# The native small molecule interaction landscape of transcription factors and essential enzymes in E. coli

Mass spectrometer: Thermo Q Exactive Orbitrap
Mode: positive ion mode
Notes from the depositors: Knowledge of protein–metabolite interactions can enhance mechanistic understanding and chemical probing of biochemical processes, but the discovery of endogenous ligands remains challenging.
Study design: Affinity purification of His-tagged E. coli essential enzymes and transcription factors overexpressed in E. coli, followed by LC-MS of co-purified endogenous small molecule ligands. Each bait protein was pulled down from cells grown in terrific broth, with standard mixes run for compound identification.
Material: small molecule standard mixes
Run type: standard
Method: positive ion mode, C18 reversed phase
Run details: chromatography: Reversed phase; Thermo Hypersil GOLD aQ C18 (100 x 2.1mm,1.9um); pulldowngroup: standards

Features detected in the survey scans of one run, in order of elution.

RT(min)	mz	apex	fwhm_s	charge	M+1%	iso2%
9.01	351.178	3.5e4	12	-	-	-
9.02	597.616	4.2e4	4	-	-	-
9.04	207.174	3.6e4	19	-	-	-
9.08	291.230	3.9e4	12	-	-	-
9.08	343.268	3.6e4	7	-	-	-
9.09	155.107	4.0e4	22	-	-	-
9.11	339.345	3.7e4	21	-	-	-
9.11	310.237	3.4e4	9	-	-	-
9.11	180.102	3.4e4	24	-	-	-
9.13	324.280	3.4e4	5	-	-	-
9.13	281.100	3.2e4	9	-	-	-
9.15	643.612	1.4e5	16	1	49	-
9.15	288.253	3.3e4	6	-	-	-
9.17	308.900	4.1e4	26	-	-	-
9.17	281.210	3.6e4	15	-	-	-
9.17	444.338	3.5e4	7	-	-	-
9.18	177.993	5.4e4	43	-	-	-
9.18	323.952	4.0e4	31	-	-	-
9.18	269.174	3.7e4	19	-	-	-
9.18	192.008	3.5e4	11	-	-	-
9.18	196.957	3.4e4	14	-	-	-
9.20	439.382	3.1e4	12	-	-	-
9.22	439.231	3.9e4	9	-	-	-
9.22	283.299	3.7e4	15	-	-	-
9.24	679.430	4.8e4	4	-	-	-
9.24	209.190	3.4e4	10	-	-	-
9.24	291.157	3.4e4	16	-	-	-
9.27	323.916	4.5e4	38	-	-	-
9.27	257.151	3.2e4	6	-	-	-
9.29	237.960	4.5e4	21	-	-	-
9.29	193.970	4.3e4	24	-	-	-
9.31	781.460	3.6e4	8	-	-	-
9.33	325.272	4.7e4	38	-	-	-
9.33	271.115	4.2e4	24	-	-	-
9.36	309.936	5.5e4	31	-	-	-
9.36	406.329	4.2e4	10	-	-	-
9.36	223.132	3.8e4	5	-	-	-
9.38	457.241	5.3e4	54	-	-	-
9.38	974.899	5.2e4	48	-	-	-
9.38	318.957	5.1e4	16	-	-	-
9.38	498.901	4.3e4	9	-	-	-
9.38	327.142	4.1e4	22	-	-	-
9.40	603.521	2.0e5	8	-	-	-
9.40	565.212	7.6e4	6	-	-	-
9.40	277.141	5.5e4	78	-	-	-
9.40	790.401	5.3e4	8	-	-	-
9.40	513.419	4.9e4	14	-	-	-
9.40	335.219	4.8e4	43	-	-	-
9.40	455.225	4.8e4	14	-	-	-
9.40	353.194	4.4e4	41	-	-	-
9.40	280.941	4.3e4	28	-	-	-
9.40	510.311	4.2e4	6	-	-	-
9.40	291.230	3.9e4	16	-	-	-
9.41	666.687	1.9e5	13	1	58	-
9.41	655.462	8.9e4	6	-	-	-
9.41	579.546	8.3e4	10	-	-	-
9.41	601.527	6.7e4	6	-	-	-
9.41	453.859	4.9e4	43	-	-	-
9.41	160.953	4.6e4	25	-	-	-
9.41	337.255	4.6e4	17	-	-	-
9.41	224.986	4.6e4	48	-	-	-
9.41	355.069	4.4e4	7	-	-	-
9.41	499.827	4.1e4	8	-	-	-
9.43	309.325	2.5e5	10	-	-	-
9.43	660.488	1.8e5	9	1	52	-
9.43	650.656	1.2e5	10	-	-	-
9.43	327.336	8.8e4	8	-	-	-
9.43	565.932	5.4e4	6	-	-	-
9.43	286.931	5.3e4	10	-	-	-
9.43	299.305	5.2e4	9	-	-	-
9.43	221.154	3.8e4	40	-	-	-
9.45	282.270	8.2e4	16	-	-	-
9.45	633.603	6.7e4	6	-	-	-
9.45	571.573	6.6e4	6	-	-	-
9.45	272.951	5.7e4	14	-	-	-
9.45	644.494	5.6e4	28	-	-	-
9.45	369.122	4.0e4	34	-	-	-
9.46	193.131	8.1e4	63	-	-	-
9.46	906.258	6.4e4	6	1	68	-
9.46	215.089	5.3e4	73	-	-	-
9.46	397.183	4.7e4	34	-	-	-
9.46	276.946	4.5e4	19	-	-	-
9.46	193.159	4.0e4	25	-	-	-
9.48	730.351	1.8e5	9	1	43	-
9.48	642.603	7.5e4	15	-	-	-
9.48	475.297	5.3e4	18	-	-	-
9.48	824.768	4.4e4	6	-	-	-
9.48	394.256	3.7e4	8	-	-	-
9.50	607.565	1.5e5	16	1	47	-
9.50	494.191	4.6e4	28	-	-	-
9.50	365.194	3.9e4	23	-	-	-
9.52	339.251	5.1e4	32	-	-	-
9.52	935.986	4.0e4	8	-	-	-
9.53	291.229	4.2e4	9	-	-	-
9.53	406.329	4.1e4	17	-	-	-
9.55	181.086	5.5e4	30	-	-	-
9.55	285.298	4.7e4	5	-	-	-
9.55	200.089	4.1e4	22	-	-	-
9.57	907.955	4.4e4	15	-	-	-
9.57	351.177	4.1e4	21	-	-	-
9.57	455.225	3.6e4	8	-	-	-
9.59	551.503	1.8e5	12	1	48	-
9.59	355.070	3.7e4	12	-	-	-
9.60	591.495	2.2e5	11	1	47	-
9.62	365.321	5.8e4	23	-	-	-
9.62	281.100	3.5e4	10	-	-	-
9.64	613.565	1.0e5	20	1	48	-
9.64	522.350	5.0e4	35	-	-	-
9.64	766.581	4.7e4	14	-	-	-
9.64	273.110	4.5e4	49	-	-	-
9.64	395.295	4.4e4	20	-	-	-
9.64	832.921	3.3e4	7	-	-	-
9.66	195.101	4.5e4	16	-	-	-
9.66	893.940	3.6e4	6	-	-	-
9.67	591.583	2.4e5	22	1	44	-
9.71	617.512	8.3e4	11	-	-	-
9.71	577.519	5.7e4	7	-	-	-
9.71	247.169	3.3e4	13	-	-	-
9.73	257.151	4.0e4	6	-	-	-
9.74	577.568	6.3e4	9	-	-	-
9.74	343.268	3.4e4	11	-	-	-
9.74	439.231	3.2e4	12	-	-	-
9.76	193.159	3.6e4	10	-	-	-
9.76	183.062	3.2e4	6	-	-	-
9.76	350.983	3.2e4	9	-	-	-
9.78	164.115	3.5e4	9	-	-	-
9.82	183.138	3.4e4	14	-	-	-
9.83	181.086	5.3e4	14	-	-	-
9.83	195.101	3.8e4	4	-	-	-
9.83	327.142	3.2e4	5	-	-	-
9.89	394.353	4.1e4	15	-	-	-
